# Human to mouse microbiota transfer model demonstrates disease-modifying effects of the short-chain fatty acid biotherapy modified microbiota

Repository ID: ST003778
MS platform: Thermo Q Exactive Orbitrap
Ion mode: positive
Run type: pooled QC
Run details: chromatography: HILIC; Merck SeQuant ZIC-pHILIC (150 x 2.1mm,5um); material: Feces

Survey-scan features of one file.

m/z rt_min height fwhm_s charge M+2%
234.0777 2.93 2.0e6 5 - -
171.1133 2.94 3.0e6 13 1 -
212.0958 2.97 2.4e7 15 1 5
797.5314 2.97 1.8e6 8 - -
838.5578 3.02 6.1e6 12 1 -
842.5903 3.02 3.4e6 8 1 17
775.5479 3.02 2.6e6 8 - -
1030.8066 3.02 1.8e6 7 1 -
792.5751 3.04 3.6e7 8 1 -
790.5595 3.04 2.9e7 10 1 -
766.5595 3.04 2.6e7 9 1 -
794.5897 3.04 2.0e7 9 1 13
764.5437 3.04 1.1e7 8 1 -
814.5586 3.04 1.0e7 10 1 -
603.5341 3.04 7.3e6 8 1 -
816.5747 3.04 5.8e6 9 1 -
605.5486 3.04 5.0e6 9 1 -
778.5638 3.04 2.3e6 8 - -
88.0639 3.04 1.8e6 8 - -
812.5444 3.05 1.9e7 10 1 -
788.5446 3.05 1.7e7 9 1 -
836.5435 3.05 8.5e6 11 1 -
577.5185 3.05 7.1e6 10 1 11
786.5303 3.05 6.1e6 11 1 -
810.5284 3.05 5.0e6 12 1 -
601.5179 3.05 3.8e6 9 1 -
749.5324 3.05 3.2e6 7 - -
776.5503 3.05 2.3e6 9 - -
575.5030 3.05 2.3e6 9 1 -
882.6062 3.05 2.2e6 11 - -
762.5282 3.07 6.2e6 10 1 -
840.5735 3.07 5.0e6 10 1 -
777.5616 3.07 2.3e6 9 - -
612.5568 3.08 2.0e7 9 1 12
610.5412 3.08 1.1e7 8 1 -
662.5719 3.08 7.5e6 7 1 -
638.5726 3.10 2.7e7 8 1 -
636.5569 3.10 2.0e7 8 1 -
640.5871 3.10 1.4e7 8 1 9
634.5413 3.10 1.4e7 8 1 -
660.5572 3.10 1.1e7 8 1 -
658.5414 3.10 5.9e6 8 1 -
632.5263 3.10 4.6e6 9 1 -
87.6238 3.10 3.7e6 4 - -
584.5255 3.10 3.0e6 9 1 -
339.2892 3.10 2.8e6 8 - -
688.5864 3.10 2.8e6 8 1 -
784.5147 3.10 2.4e6 10 1 -
626.5732 3.10 1.6e6 10 - -
656.5262 3.10 1.5e6 9 1 -
686.5718 3.11 3.8e6 9 1 -
608.5256 3.11 3.7e6 9 1 -
684.5564 3.11 1.8e6 7 1 -
87.5109 3.11 1.8e6 5 - -
664.5871 3.11 1.7e6 8 1 -
648.6291 3.13 2.2e6 12 - -
680.4750 3.14 4.0e6 8 1 -
814.6281 3.14 2.7e6 7 - -
663.4543 3.14 2.0e6 12 - -
429.3737 3.14 2.0e6 15 - -
628.1965 3.14 2.0e6 13 - -
87.1758 3.16 2.7e6 7 - -
796.5839 3.16 2.6e6 22 - -
611.1853 3.16 2.2e6 11 1 -
536.1669 3.17 3.8e7 13 1 35
806.5697 3.17 9.6e6 25 - -
741.5265 3.17 3.5e6 33 - -
610.1849 3.17 3.2e6 13 - -
739.5121 3.17 2.1e6 22 - -
89.8427 3.17 1.9e6 15 - -
86.9518 3.17 1.8e6 9 - -
784.5851 3.19 5.6e7 43 1 -
808.5857 3.19 3.4e7 29 1 -
810.6005 3.19 2.8e7 61 1 -
836.6160 3.19 1.4e7 26 1 23
834.6013 3.19 9.3e6 18 1 -
391.2849 3.19 4.2e6 40 - -
752.5622 3.19 2.7e6 68 - -
743.5402 3.19 2.7e6 34 - -
832.5864 3.19 2.3e6 25 1 -
445.1208 3.19 2.0e6 9 - -
786.6009 3.20 1.1e8 73 1 -
782.5696 3.20 3.7e7 55 - -
756.5542 3.20 1.9e7 47 - -
812.6142 3.20 1.3e7 62 1 -
462.1475 3.20 1.2e7 16 1 37
87.4001 3.20 5.6e6 58 - -
714.5065 3.20 5.1e6 38 - -
87.5115 3.20 2.7e6 6 - -
190.1444 3.20 2.4e6 80 - -
768.5507 3.22 6.5e6 73 1 -
738.5078 3.22 4.4e6 21 - -
754.5380 3.22 2.3e6 43 - -
750.5410 3.22 2.0e6 23 1 -
780.5530 3.25 1.1e7 44 - -
716.5209 3.25 8.7e6 78 1 -
87.5115 3.25 2.5e6 36 - -
740.5221 3.26 7.7e6 72 - -
720.5503 3.26 6.1e6 71 - -
742.5327 3.26 5.7e6 36 - -
715.5100 3.26 2.2e6 19 - -
788.6163 3.28 1.4e8 77 1 15
758.5698 3.28 1.0e8 67 1 -
757.5578 3.28 8.9e6 53 - -
744.5463 3.28 8.8e6 51 1 -
772.5834 3.28 6.4e6 58 1 -
730.5325 3.28 4.7e6 18 1 -
770.5638 3.28 3.0e6 30 - -
87.1760 3.28 2.6e6 5 - -
760.5854 3.29 3.8e8 76 1 16
732.5545 3.29 3.2e7 76 1 -
783.5733 3.29 1.9e7 43 - -
774.6012 3.29 1.9e7 77 1 -
706.5384 3.29 7.1e6 63 - -
781.5561 3.29 5.8e6 42 - -
807.5726 3.29 5.2e6 25 - -
704.5223 3.31 2.9e6 59 - -
612.3906 3.31 2.2e6 6 - -
645.2088 3.31 2.1e6 5 - -
816.6449 3.31 1.9e6 32 - -
735.5739 3.32 2.7e7 75 - -
87.6209 3.32 2.5e6 30 - -
721.5566 3.32 2.3e6 51 - -
87.3971 3.32 1.8e6 26 - -
627.6985 3.32 1.7e6 5 - -
656.4172 3.34 2.5e6 5 - -
632.2011 3.34 1.5e6 6 - -
627.8999 3.35 2.3e6 5 - -
737.5797 3.35 1.6e6 25 - -
87.1759 3.37 2.3e6 5 - -
771.5730 3.37 1.8e6 38 - -
614.4904 3.37 1.8e6 10 - -
734.5702 3.38 6.3e7 74 - -
746.5687 3.38 2.0e7 79 1 -
719.5418 3.38 8.2e6 74 - -
87.6240 3.38 7.7e6 75 - -
87.7355 3.38 3.7e6 73 - -
811.6715 3.38 3.5e6 46 - -
636.3062 3.38 1.6e6 9 - -
666.0870 3.40 2.0e6 5 - -
802.6313 3.40 1.8e6 33 - -
641.0080 3.40 1.8e6 9 - -
776.6145 3.42 2.9e6 57 - -
736.5774 3.43 7.7e6 67 - -
649.9129 3.43 1.8e6 13 - -
718.5382 3.45 1.7e7 80 - -
707.5423 3.45 3.6e6 40 - -
690.5054 3.45 1.8e6 31 - -
636.5042 3.46 2.0e6 20 - -
640.8060 3.48 2.8e6 3 - -
632.3063 3.48 1.7e6 23 - -
645.3087 3.48 1.6e6 6 - -
730.5308 3.49 4.2e6 36 - -
704.5792 3.51 9.0e6 67 - -
645.4104 3.54 2.0e6 9 - -
626.9531 3.54 1.6e6 5 - -
703.5757 3.57 2.2e7 73 - -
787.6680 3.57 2.6e6 112 - -
632.2014 3.58 1.7e6 15 - -
690.5588 3.60 1.8e6 15 - -
627.7994 3.60 1.8e6 4 2 -
813.6855 3.61 1.3e7 94 - -
815.6998 3.61 5.9e6 260 - -
701.5594 3.61 3.0e6 32 - -
675.5440 3.61 3.0e6 39 - -
689.5593 3.61 2.1e6 41 - -
785.6539 3.61 1.9e6 55 - -
654.3173 3.64 1.8e6 12 - -
618.7927 3.66 2.0e6 9 - -
247.2272 3.66 1.9e6 25 - -
419.1810 3.67 3.5e7 79 - -
705.5851 3.69 3.5e6 49 - -
814.6904 3.70 6.9e6 99 - -
731.6059 3.75 2.4e6 48 - -
209.1906 3.76 3.5e6 26 - -
191.1800 3.76 2.8e6 25 - -
244.2275 3.76 2.4e6 17 - -
153.1278 3.76 1.7e6 27 - -
87.5115 3.87 1.7e6 8 - -
745.5506 3.89 2.5e6 60 - -
224.1862 3.93 7.3e7 19 1 1
151.0969 3.93 8.7e6 21 - -
207.1597 3.95 1.5e8 19 1 1
660.5574 3.95 1.9e6 35 - -
133.0862 3.96 3.1e6 15 - -
145.1227 3.96 2.4e6 20 - -
228.1964 3.99 7.8e6 44 1 -
524.3723 4.02 3.6e6 48 - -
522.3567 4.04 4.1e6 47 - -
496.3412 4.08 3.7e6 39 1 -
254.1029 4.13 2.2e6 23 - -
244.1913 4.14 2.6e6 13 - -
226.1806 4.14 1.8e6 12 - -
466.3306 4.21 1.8e6 36 - -
315.1346 4.27 2.5e6 18 - -
429.3742 4.27 1.6e6 50 - -
341.2632 4.28 3.3e6 36 - -
333.1454 4.30 1.7e6 12 - -
680.5198 4.31 3.4e6 27 1 -
420.1841 4.34 8.1e6 80 - -
